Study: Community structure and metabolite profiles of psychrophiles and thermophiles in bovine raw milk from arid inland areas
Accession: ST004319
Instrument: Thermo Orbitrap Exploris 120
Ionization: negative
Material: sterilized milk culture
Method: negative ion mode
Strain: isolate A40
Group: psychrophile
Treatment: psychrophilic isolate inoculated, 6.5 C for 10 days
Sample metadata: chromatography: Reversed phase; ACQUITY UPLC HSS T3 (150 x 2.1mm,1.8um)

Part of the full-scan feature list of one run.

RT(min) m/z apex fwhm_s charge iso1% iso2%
1.09 218.964 5.1e4 35 - - -
1.09 351.862 1.9e4 7 - - -
1.09 126.031 1.2e4 3 - - -
1.09 348.909 1.1e4 6 - - -
1.09 273.884 1.3e5 54 - - -
1.09 270.890 3.3e4 52 - - -
1.09 241.034 2.3e4 23 - - -
1.10 147.067 1.3e4 9 - - -
1.10 614.844 1.3e4 8 - - -
1.10 194.891 1.1e4 4 - - -
1.10 546.855 2.0e4 14 - - -
1.10 282.937 1.5e4 18 - - -
1.11 310.932 5.1e4 21 - - -
1.11 112.005 2.0e4 4 - - -
1.11 155.011 1.9e4 45 - - -
1.11 313.932 1.8e4 12 - - -
1.11 598.866 1.1e4 11 - - -
1.11 101.025 1.2e5 5 - - -
1.11 132.924 2.5e4 6 - - -
1.11 151.027 1.3e4 3 - - -
1.11 274.094 1.1e4 4 - - -
1.11 166.999 1.1e4 15 - - -
1.12 126.031 1.1e4 2 - - -
1.13 137.036 7.3e4 2 - - -
1.13 125.025 4.3e4 4 - - -
1.13 171.067 1.7e4 7 - - -
1.13 188.094 1.1e4 4 - - -
1.13 129.056 1.5e5 79 1 8 -
1.13 347.012 5.4e4 20 1 17 -
1.13 145.051 4.7e4 192 - - -
1.13 198.005 2.9e4 2 - - -
1.13 208.922 2.0e4 4 - - -
1.13 186.078 1.9e4 2 - - -
1.13 203.093 1.6e4 3 - - -
1.13 232.084 1.4e4 2 - - -
1.13 218.104 1.4e4 2 - - -
1.13 180.067 1.4e4 2 - - -
1.13 243.063 1.3e4 3 - - -
1.13 257.079 1.2e4 3 - - -
1.13 325.119 1.2e4 3 - - -
1.13 433.043 1.1e4 3 - - -
1.13 189.078 1.1e4 3 - - -
1.13 155.047 1.1e4 9 - - -
1.13 199.062 1.0e4 3 - - -
1.13 289.142 1.0e4 3 - - -
1.14 191.057 2.1e5 65 - - -
1.14 187.062 1.0e5 10 1 11 -
1.14 186.114 8.9e4 2 1 12 -
1.14 300.183 7.4e4 3 1 19 -
1.14 301.000 7.0e4 3 1 17 -
1.14 127.015 3.8e4 82 - - -
1.14 130.999 2.3e4 2 - - -
1.14 180.017 2.1e4 2 - - -
1.14 201.114 2.0e4 3 - - -
1.14 131.072 1.8e4 3 - - -
1.14 209.046 1.8e4 2 - - -
1.14 241.073 1.6e4 2 - - -
1.14 166.052 1.5e4 4 - - -
1.14 182.010 1.4e4 4 - - -
1.14 201.078 1.1e4 4 - - -
1.14 215.094 1.1e4 3 - - -
1.14 245.104 1.1e4 2 - - -
1.14 252.064 1.1e4 2 - - -
1.14 139.004 1.0e4 15 - - -
1.14 225.078 1.0e4 3 - - -
1.14 239.094 1.0e4 2 - - -
1.14 155.072 1.0e4 2 - - -
1.14 183.031 2.3e4 5 - - -
1.14 400.109 2.3e4 3 - - -
1.14 181.015 1.5e4 12 - - -
1.14 291.016 1.3e4 2 - - -
1.14 172.099 1.2e4 3 - - -
1.14 194.047 1.1e4 2 - - -
1.14 127.041 1.1e4 9 - - -
1.14 211.062 1.0e4 10 - - -
1.15 134.895 1.2e5 28 - - -
1.15 530.878 1.9e4 15 1 26 -
1.15 152.036 1.1e4 19 - - -
1.15 199.098 1.1e4 5 - - -
1.15 138.057 1.0e4 5 - - -
1.15 101.025 1.2e5 2 - - -
1.15 129.020 3.6e4 84 - - -
1.15 111.046 1.7e4 19 - - -
1.16 206.014 8.8e4 2 - - -
1.16 362.942 2.9e4 17 - - -
1.16 126.031 1.2e4 2 - - -
1.16 287.090 1.1e4 3 - - -
1.16 492.902 1.1e4 10 - - -
1.17 117.929 1.4e5 13 - - -
1.17 111.009 1.2e4 14 - - -
1.17 151.062 1.0e4 6 - - -
1.17 159.972 1.0e4 2 - - -
1.17 242.008 1.7e4 3 - - -
1.18 225.018 1.4e5 3 1 8 -
1.18 214.989 2.0e4 3 - - -
1.18 149.002 1.1e4 3 - - -
1.19 199.008 1.6e4 3 - - -
1.19 337.017 1.4e4 18 - - -
1.19 117.929 1.4e5 2 - - -
1.19 226.967 3.8e4 26 - - -
1.19 194.918 3.1e4 59 - - -
1.19 173.050 2.6e4 7 - - -
1.19 173.056 1.6e4 3 - - -
1.19 158.994 1.3e4 7 - - -
1.20 111.021 6.5e4 20 - - -
1.20 194.911 5.8e4 3 - - -
1.20 462.890 2.1e4 15 1 20 -
1.20 200.987 2.0e4 14 - - -
1.20 478.868 1.5e4 16 - - -
1.20 592.849 1.3e4 15 - - -
1.21 101.025 1.2e5 3 - - -
1.21 242.945 6.5e4 33 - - -
1.21 192.060 1.7e4 44 - - -
1.21 109.005 1.1e4 10 - - -
1.21 173.036 1.1e4 2 - - -
1.22 294.955 2.7e4 18 - - -
1.23 128.036 4.5e4 30 - - -
1.23 197.904 2.8e4 56 - - -
1.23 424.913 2.7e4 23 1 24 21
1.23 508.881 1.9e4 16 - - -
1.23 300.092 1.3e4 5 - - -
1.24 173.056 1.3e4 3 - - -
1.25 440.891 2.6e4 23 - - -
1.25 412.896 2.2e4 20 - - -
1.25 135.895 1.8e4 52 - - -
1.26 114.935 7.4e4 20 - - -
1.26 147.031 2.0e4 75 - - -
1.27 117.929 1.5e5 4 - - -
1.27 173.056 1.2e4 5 - - -
1.28 133.015 1.2e4 28 - - -
1.28 608.827 1.1e4 15 - - -
1.29 101.025 1.2e5 8 - - -
1.29 398.987 2.0e4 32 - - -
1.29 126.031 1.3e4 18 - - -
1.30 117.929 1.5e5 5 - - -
1.30 209.083 1.1e4 13 - - -
1.32 524.861 2.0e4 25 1 29 -
1.32 466.975 1.4e4 17 - - -
1.32 173.056 1.2e4 4 - - -
1.34 197.911 1.4e4 45 - - -
1.34 540.839 1.4e4 17 - - -
1.34 528.946 1.2e4 28 - - -
1.35 112.986 1.5e5 2 - - -
1.35 182.047 8.7e4 9 - - -
1.36 101.025 1.2e5 3 - - -
1.36 210.933 3.0e4 42 - - -
1.36 290.895 1.9e4 30 - - -
1.36 396.917 1.2e4 14 - - -
1.36 116.924 1.0e4 23 - - -
1.37 194.895 3.1e4 59 - - -
1.37 173.036 1.1e4 6 - - -
1.38 272.972 7.2e4 59 - - -
1.38 111.021 6.4e4 83 - - -
1.38 344.908 1.8e4 21 - - -
1.38 176.896 2.9e4 49 - - -
1.39 118.927 4.6e4 32 - - -
1.40 208.935 7.4e4 44 - - -
1.40 372.903 4.4e4 34 - - -
1.40 194.897 2.9e4 4 - - -
1.40 116.926 2.1e4 1 - - -
1.40 368.873 1.6e4 32 - - -
1.41 286.913 1.7e4 37 - - -
1.41 140.987 1.3e4 24 - - -
1.41 173.056 1.1e4 4 - - -
1.42 101.025 1.2e5 5 - - -
1.42 173.050 2.4e4 2 - - -
1.42 315.850 1.3e4 13 - - -
1.42 383.010 1.1e4 13 - - -
1.44 118.933 1.5e4 53 - - -
1.44 356.925 4.1e4 75 - - -
1.44 193.912 1.5e4 46 - - -
1.45 342.799 1.1e4 25 - - -
1.47 116.925 1.2e4 7 - - -
1.47 235.955 2.3e4 35 - - -
1.48 240.872 1.1e5 101 - - -
1.50 338.797 1.7e4 48 - - -
1.50 112.987 1.1e5 1 - - -
1.50 242.874 4.6e4 92 - - -
1.51 173.056 1.1e4 5 - - -
1.52 512.968 1.2e4 13 - - -
1.52 316.849 1.2e4 33 - - -
1.53 334.799 1.6e4 25 - - -
1.55 112.987 9.2e4 1 - - -
1.55 300.967 1.8e4 37 - - -
1.55 173.056 1.0e4 1 - - -
1.57 196.911 6.1e4 68 - - -
1.57 124.041 3.5e4 169 - - -
1.57 126.031 1.5e4 17 - - -
1.57 339.798 1.4e4 23 - - -
1.58 173.056 1.1e4 2 - - -
1.59 340.797 2.4e4 51 - - -
1.60 318.849 1.7e4 40 - - -
1.60 173.056 1.2e4 2 - - -
1.60 194.922 1.1e4 20 - - -
1.61 146.962 8.0e4 37 - - -
1.61 337.798 1.8e4 23 - - -
1.63 194.925 1.2e4 34 - - -
1.63 173.056 1.3e4 3 - - -
1.64 101.025 1.1e5 5 - - -
1.65 294.832 2.1e4 53 - - -
